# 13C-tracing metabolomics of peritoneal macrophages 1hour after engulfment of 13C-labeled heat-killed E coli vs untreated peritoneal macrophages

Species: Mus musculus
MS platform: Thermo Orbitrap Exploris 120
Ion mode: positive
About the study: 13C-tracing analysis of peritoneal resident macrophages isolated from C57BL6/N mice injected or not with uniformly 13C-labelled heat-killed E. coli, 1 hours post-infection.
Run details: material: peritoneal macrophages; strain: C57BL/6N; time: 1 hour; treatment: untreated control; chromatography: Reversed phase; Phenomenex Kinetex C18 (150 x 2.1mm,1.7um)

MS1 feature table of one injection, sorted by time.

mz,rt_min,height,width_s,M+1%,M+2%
574.875,0.58,2.3e5,1,-,-
821.321,0.58,2.2e5,1,122,-
441.188,0.58,2.2e5,2,-,-
81.874,0.58,2.1e5,1,-,-
156.042,0.58,2.1e5,3,-,-
685.346,0.58,1.9e5,1,54,-
889.308,0.58,1.7e5,1,-,-
945.798,0.58,1.5e5,1,-,-
293.209,0.58,1.4e5,2,-,-
355.058,0.58,1.3e5,1,-,-
160.968,0.58,1.3e5,2,-,-
75.207,0.58,1.0e5,1,-,-
185.115,0.58,1.0e5,2,-,-
305.245,0.58,8.4e4,2,-,-
783.817,0.58,8.3e4,1,-,-
381.167,0.58,7.3e4,1,-,-
122.058,0.58,5.1e4,1,-,-
922.800,0.59,1.2e6,1,18,-
425.215,0.59,1.1e6,2,26,-
779.340,0.59,8.9e5,1,61,-
106.951,0.59,8.7e5,1,-,-
684.844,0.59,8.3e5,1,12,-
752.831,0.59,8.3e5,1,28,-
820.819,0.59,8.0e5,1,34,-
677.359,0.59,7.9e5,1,47,-
258.899,0.59,5.3e5,1,-,-
365.193,0.59,3.6e5,2,-,-
394.874,0.59,3.3e5,1,-,-
787.327,0.59,3.1e5,1,-,-
956.794,0.59,3.0e5,1,-,-
265.112,0.59,2.6e5,1,-,-
122.925,0.59,2.5e5,1,-,-
598.837,0.59,2.4e5,1,-,-
616.856,0.59,2.3e5,1,-,-
666.825,0.59,2.3e5,1,-,-
516.872,0.59,2.1e5,1,-,-
734.812,0.59,2.0e5,1,-,-
726.825,0.59,1.8e5,1,-,-
719.340,0.59,1.7e5,1,-,-
855.314,0.59,1.7e5,1,-,-
128.904,0.59,1.4e5,5,-,-
321.240,0.59,9.5e4,2,-,-
209.079,0.59,7.2e4,1,-,-
351.057,0.59,9.7e5,1,-,-
760.821,0.59,8.7e5,1,-,-
419.045,0.59,7.1e5,1,-,-
828.809,0.59,7.0e5,1,-,-
555.020,0.59,5.9e5,1,-,-
629.862,0.59,5.6e5,1,-,-
623.007,0.59,5.2e5,1,-,-
896.796,0.59,4.2e5,1,-,-
277.062,0.59,3.6e5,1,-,-
299.044,0.59,3.3e5,1,-,-
144.063,0.59,2.5e5,2,-,-
206.055,0.60,3.0e5,1,-,-
237.973,0.60,2.9e5,1,-,-
207.972,0.60,2.1e5,1,-,-
185.990,0.60,2.1e5,1,-,-
122.081,0.60,1.6e5,2,-,-
150.014,0.60,9.5e4,1,-,-
155.043,0.60,8.0e4,1,-,-
198.862,0.60,1.2e6,1,-,-
96.922,0.60,1.2e6,1,-,-
147.076,0.60,9.9e5,1,-,-
340.803,0.60,9.3e5,1,-,-
398.762,0.60,7.4e5,1,-,-
140.904,0.60,7.3e5,1,-,-
169.058,0.60,4.4e5,1,-,-
191.040,0.60,4.2e5,1,-,-
296.821,0.60,4.1e5,1,-,-
90.055,0.60,3.1e5,1,-,-
403.029,0.60,2.3e5,1,-,-
164.008,0.60,2.1e5,2,-,-
106.050,0.60,1.5e5,1,-,-
112.896,0.60,1.3e5,1,-,-
199.991,0.60,1.1e5,1,-,-
133.061,0.60,1.1e5,1,-,-
106.086,0.60,1.1e5,1,-,-
460.987,0.60,1.0e5,1,-,-
304.826,0.60,9.3e4,1,-,-
182.902,0.60,7.5e4,2,-,-
241.031,0.60,6.5e4,1,-,-
282.844,0.61,1.2e6,1,-,-
180.904,0.61,1.1e6,2,-,-
138.907,0.61,1.1e6,1,-,-
184.073,0.61,8.8e5,1,-,-
224.886,0.61,8.3e5,1,-,-
227.944,0.61,7.1e5,1,-,-
258.865,0.61,4.7e5,1,-,-
134.045,0.61,4.1e5,2,-,-
238.863,0.61,4.0e5,1,-,-
185.960,0.61,3.5e5,1,-,-
119.086,0.61,3.3e5,1,-,-
347.903,0.61,3.1e5,1,-,-
178.009,0.61,3.0e5,1,-,-
229.941,0.61,2.2e5,1,-,-
400.806,0.61,2.1e5,1,-,-
105.111,0.61,2.0e5,1,-,-
164.128,0.61,2.0e5,1,-,-
258.110,0.61,1.9e5,1,-,-
171.982,0.61,1.7e5,1,-,-
369.885,0.61,1.4e5,1,-,-
460.762,0.61,1.3e5,1,-,-
271.965,0.61,1.1e5,1,-,-
405.862,0.61,1.1e5,1,-,-
120.066,0.61,1.1e5,2,-,-
316.982,0.61,1.1e5,1,-,-
349.900,0.61,1.1e5,1,-,-
311.927,0.61,9.9e4,1,-,-
200.907,0.61,9.4e4,2,-,-
297.968,0.61,9.3e4,1,-,-
150.000,0.61,8.8e4,2,-,-
319.950,0.61,8.2e4,1,-,-
104.071,0.61,8.1e4,14,-,-
416.780,0.61,5.7e4,1,-,-
148.060,0.61,1.1e6,1,7,-
289.945,0.61,8.4e5,1,-,-
114.066,0.61,8.0e5,1,-,-
342.847,0.61,5.8e5,2,-,-
248.197,0.61,4.0e5,1,-,-
192.024,0.61,3.8e5,2,-,-
203.150,0.61,2.6e5,1,-,-
214.006,0.61,2.0e5,1,-,-
344.844,0.61,1.9e5,1,-,-
402.803,0.61,1.5e5,1,-,-
311.983,0.61,1.4e5,1,-,-
318.970,0.61,1.3e5,1,-,-
333.965,0.61,1.2e5,1,-,-
358.821,0.61,1.2e5,1,-,-
436.783,0.61,1.0e5,1,-,-
438.780,0.61,9.7e4,1,-,-
124.938,0.61,9.3e4,2,-,-
431.885,0.61,9.1e4,1,-,-
336.839,0.61,8.9e4,2,-,-
489.844,0.61,6.1e4,1,-,-
176.103,0.61,5.3e4,1,-,-
101.060,0.61,4.9e4,6,-,-
284.889,0.62,5.9e5,2,-,-
320.866,0.62,5.6e5,2,-,-
205.068,0.62,4.8e5,1,-,-
404.848,0.62,3.2e5,2,-,-
278.881,0.62,3.1e5,2,-,-
158.922,0.62,2.9e5,2,-,-
409.903,0.62,2.8e5,2,-,-
322.863,0.62,1.8e5,2,-,-
121.065,0.62,1.7e5,2,-,-
219.027,0.62,1.4e5,1,-,-
387.922,0.62,1.3e5,1,-,-
462.806,0.62,1.3e5,1,-,-
76.039,0.62,1.1e5,11,-,-
305.919,0.62,1.1e5,1,-,-
300.863,0.62,1.0e5,2,-,-
365.940,0.62,9.1e4,2,-,-
420.822,0.62,8.0e4,1,-,-
498.783,0.62,7.4e4,1,-,-
320.967,0.62,7.0e4,1,-,-
520.765,0.62,5.9e4,1,-,-
376.928,0.62,5.6e4,1,-,-
381.047,0.62,5.1e4,2,-,-
84.081,0.62,1.2e6,2,-,-
382.866,0.62,8.0e5,1,-,-
277.176,0.62,7.2e5,1,-,-
323.011,0.62,6.2e5,1,-,-
240.925,0.62,4.3e5,4,-,-
87.081,0.62,2.8e5,2,-,-
502.825,0.62,2.0e5,1,-,-
101.096,0.62,1.8e5,2,-,-
380.970,0.62,1.6e5,1,-,-
365.105,0.62,1.5e5,2,-,-
360.884,0.62,1.3e5,4,-,-
244.896,0.62,1.2e5,1,-,-
622.784,0.62,1.1e5,1,-,-
398.839,0.62,1.0e5,2,-,-
600.802,0.62,6.9e4,5,-,-
440.824,0.62,6.4e4,1,-,-
267.963,0.62,5.4e4,1,-,-
119.086,0.62,3.0e5,3,9,-
80.050,0.62,2.7e5,1,-,-
332.562,0.62,1.7e5,1,-,-
239.064,0.62,1.6e5,1,-,-
370.052,0.63,8.5e5,1,10,-
217.082,0.63,3.5e5,1,-,-
324.059,0.63,2.1e5,1,-,-
392.034,0.63,1.6e5,1,-,-
359.044,0.63,1.4e5,6,-,-
117.074,0.63,1.3e5,1,-,-
490.011,0.63,1.1e5,1,-,-
479.003,0.63,8.3e4,5,-,-
346.041,0.63,8.1e4,1,-,-
194.118,0.63,1.0e6,1,13,-
218.139,0.63,9.7e5,1,-,-
108.081,0.63,8.9e5,1,-,-
248.149,0.63,7.6e5,1,-,-
146.118,0.63,7.6e5,1,7,-
182.081,0.63,7.5e5,1,-,-
130.050,0.63,6.5e5,1,-,-
123.055,0.63,6.4e5,1,-,-
86.097,0.63,5.6e5,1,-,-
828.089,0.63,5.3e5,1,-,-
198.087,0.63,4.7e5,2,-,-
247.042,0.63,4.4e5,1,-,-
352.055,0.63,4.4e5,1,-,-
139.050,0.63,4.3e5,1,-,-
210.112,0.63,4.0e5,1,-,-
709.935,0.63,3.9e5,1,-,-
241.155,0.63,3.8e5,1,-,-
709.792,0.63,3.4e5,1,-,-
192.138,0.63,3.4e5,1,-,-
74.096,0.63,3.4e5,1,-,-
229.155,0.63,3.3e5,1,-,-
202.180,0.63,3.0e5,1,-,-
710.078,0.63,3.0e5,1,-,-
133.105,0.63,2.9e5,1,-,-
828.424,0.63,2.9e5,1,-,-
170.081,0.63,2.8e5,1,-,-
827.923,0.63,2.6e5,1,157,-
169.036,0.63,2.5e5,1,-,-
263.160,0.63,2.4e5,1,-,-
94.065,0.63,2.3e5,1,-,-
246.181,0.63,2.3e5,2,-,-
150.058,0.63,2.0e5,1,-,-
215.016,0.63,2.0e5,1,-,-
364.065,0.63,1.9e5,1,-,-
150.128,0.63,1.8e5,1,-,-
457.021,0.63,1.8e5,6,-,-
208.133,0.63,1.8e5,1,-,-
88.112,0.63,1.7e5,1,-,-
233.150,0.63,1.7e5,1,-,-
144.102,0.63,1.6e5,1,-,-
122.097,0.63,1.6e5,1,-,-
138.122,0.63,1.6e5,1,-,-
450.032,0.63,1.6e5,1,-,-
827.755,0.63,1.5e5,1,-,-
325.043,0.63,1.4e5,1,-,-
158.118,0.63,1.3e5,1,-,-
137.046,0.63,1.3e5,1,-,-
156.138,0.63,1.3e5,1,-,-
178.123,0.63,1.2e5,1,-,-
709.647,0.63,1.2e5,1,-,-
293.086,0.63,9.6e4,2,-,-
268.104,0.63,9.2e4,1,-,-
338.065,0.63,9.0e4,5,-,-
189.123,0.63,8.5e4,1,-,-
236.998,0.63,7.6e4,1,-,-
309.089,0.63,7.3e4,1,-,-
179.048,0.63,7.1e4,1,-,-
260.106,0.64,1.2e6,1,-,-
173.078,0.64,1.2e6,1,-,-
217.105,0.64,1.1e6,1,7,-
261.131,0.64,8.2e5,2,11,-
166.086,0.64,5.2e5,1,-,-
171.149,0.64,4.9e5,2,8,-
261.058,0.64,4.3e5,1,-,-
275.110,0.64,3.0e5,1,-,-
231.084,0.64,2.7e5,1,-,-
175.119,0.64,2.4e5,1,-,-
148.043,0.64,2.3e5,1,-,-
232.154,0.64,2.2e5,1,-,-
710.222,0.64,1.9e5,1,-,-
158.096,0.64,1.8e5,2,-,-
239.149,0.64,1.4e5,2,-,-
116.995,0.64,1.3e5,5,-,-
129.052,0.64,1.2e5,1,-,-
100.989,0.64,1.1e5,5,-,-
293.085,0.64,1.1e5,8,-,-
151.096,0.64,1.0e5,1,-,-
198.124,0.64,9.2e4,1,-,-
830.588,0.64,8.3e4,1,-,-
224.948,0.64,7.8e4,2,-,-
176.055,0.64,7.2e4,1,-,-
216.116,0.64,6.9e4,1,-,-
712.363,0.64,6.7e4,1,-,-
158.154,0.64,5.8e4,1,-,-
576.980,0.64,5.2e4,6,-,-
212.043,0.64,5.0e4,6,-,-
169.086,0.64,4.9e4,8,-,-
172.977,0.64,2.7e5,2,-,-
140.011,0.64,2.5e5,5,-,-
712.220,0.64,1.1e5,1,-,-
114.055,0.64,5.9e4,11,-,-
157.026,0.65,6.0e4,6,-,-
831.257,0.65,5.5e4,2,-,-
114.092,0.65,5.6e4,8,-,-
458.861,0.65,5.3e4,5,-,-
343.212,0.66,3.7e5,88,-,-
317.056,0.66,2.2e5,5,10,-
339.038,0.66,6.5e4,4,-,-
74.060,0.66,1.8e5,7,-,-
130.159,0.66,1.1e5,6,-,-
113.071,0.66,6.4e4,6,-,-
509.932,0.66,6.3e4,5,-,-
370.999,0.66,5.3e4,7,-,-
241.216,0.66,4.9e4,66,-,-
367.991,0.66,6.4e5,8,-,-
100.076,0.66,3.0e5,17,-,-
389.973,0.66,1.9e5,8,12,-
487.950,0.66,1.5e5,5,-,-
560.079,0.66,9.1e4,6,-,-
305.157,0.66,7.1e4,3,-,-
324.002,0.66,5.3e4,8,-,-
350.015,0.67,2.1e5,5,11,-
381.986,0.67,2.1e5,6,-,-
585.927,0.67,8.6e4,6,-,-
353.036,0.67,6.1e4,6,-,-
283.175,0.67,6.1e4,3,-,-
199.180,0.67,5.4e4,17,-,-
563.945,0.67,5.1e4,4,-,-
337.062,0.67,7.0e5,6,-,-
465.968,0.67,3.3e5,6,13,-
275.935,0.67,9.4e4,6,-,-
383.983,0.67,7.6e4,5,-,-
403.968,0.67,7.0e4,6,-,-
349.018,0.68,2.5e5,9,-,-
554.998,0.68,1.2e5,6,-,-
302.019,0.68,1.1e5,7,-,-
355.011,0.68,8.5e4,5,-,-
368.994,0.68,5.9e4,7,-,-
674.957,0.68,5.8e4,5,-,-
357.008,0.68,5.1e4,4,-,-
443.986,0.68,3.9e5,6,10,-
84.045,0.68,2.4e5,14,9,-
435.039,0.68,1.8e5,6,13,-
83.060,0.68,1.2e5,7,-,-
174.957,0.68,1.2e5,6,-,-
203.103,0.68,5.8e4,3,-,-
448.291,0.69,1.1e5,10,-,-
175.012,0.69,7.5e4,8,-,-
247.092,0.69,1.9e5,7,12,-
344.014,0.69,1.7e5,8,-,-
203.007,0.69,1.0e5,5,17,-
187.071,0.69,5.3e4,6,-,-
383.965,0.69,5.2e4,7,-,-
218.984,0.70,2.6e5,6,-,-
351.013,0.70,1.1e5,7,-,-
629.153,0.70,7.1e4,6,-,-
331.054,0.70,2.6e5,6,12,-
291.907,0.70,7.4e4,5,-,-
316.077,0.70,7.0e4,7,-,-
189.087,0.71,2.5e5,6,-,-
195.968,0.71,2.5e5,8,-,-
160.060,0.71,1.5e5,8,-,-
236.957,0.71,1.3e5,7,-,-
73.275,0.71,6.4e4,4,-,-
229.907,0.71,6.0e4,5,-,-
213.979,0.71,5.5e4,6,-,-
177.958,0.71,1.2e5,8,-,-
175.511,0.71,5.2e4,6,-,-
238.952,0.71,5.5e4,6,-,-
187.000,0.71,4.8e4,8,-,-
638.100,0.72,7.6e4,6,33,-
660.083,0.72,5.5e4,6,-,-
99.531,0.73,5.7e5,3,-,-
119.001,0.73,1.0e5,5,-,-
81.521,0.73,9.5e5,5,-,-
102.034,0.73,8.7e5,42,-,-
100.510,0.73,3.7e5,3,-,-
234.957,0.73,1.3e5,7,-,-
134.039,0.73,1.1e5,4,-,-
211.941,0.73,1.0e5,7,-,-
97.534,0.73,1.0e5,3,-,-
429.022,0.73,6.6e4,8,-,-
186.993,0.73,6.5e4,11,-,-
110.522,0.73,6.1e4,4,-,-
82.022,0.73,5.4e4,2,-,-
175.031,0.74,3.4e5,4,11,-
166.026,0.74,1.8e5,5,-,-
193.930,0.74,1.7e5,8,-,-
347.017,0.74,1.5e5,8,14,-
331.045,0.74,9.7e4,8,-,-
168.983,0.74,9.7e4,7,-,-
315.068,0.74,8.3e4,7,-,-
158.037,0.74,7.4e4,4,-,-
145.990,0.74,6.4e4,4,-,-
82.537,0.74,1.1e6,4,-,-
174.012,0.74,1.5e5,7,-,-
106.520,0.74,5.6e4,4,-,-
127.979,0.75,8.9e4,5,-,-
105.520,0.75,8.3e4,4,-,-
293.115,0.75,5.2e4,7,-,-
293.109,0.75,1.8e5,7,-,-
294.096,0.75,1.5e5,8,-,-
120.024,0.75,6.2e4,55,-,-
235.092,0.75,1.5e5,8,-,-
224.948,0.75,8.5e4,9,-,-
90.008,0.75,6.4e4,4,-,-
97.992,0.75,5.4e4,7,-,-
293.107,0.76,1.3e5,6,-,-
82.537,0.77,1.1e6,2,-,-
293.111,0.77,1.0e5,1,-,-
140.996,0.77,6.3e4,13,-,-
337.015,0.77,5.9e4,20,-,-
371.020,0.77,1.0e5,15,-,-
293.088,0.77,6.7e4,6,-,-
108.518,0.78,7.8e4,51,-,-
204.123,0.78,1.4e5,3,-,-
83.038,0.78,1.1e5,9,-,-
136.062,0.78,5.4e4,69,-,-
182.029,0.78,5.3e4,9,-,-
308.091,0.79,9.2e5,3,11,4
89.507,0.79,1.2e6,5,-,-
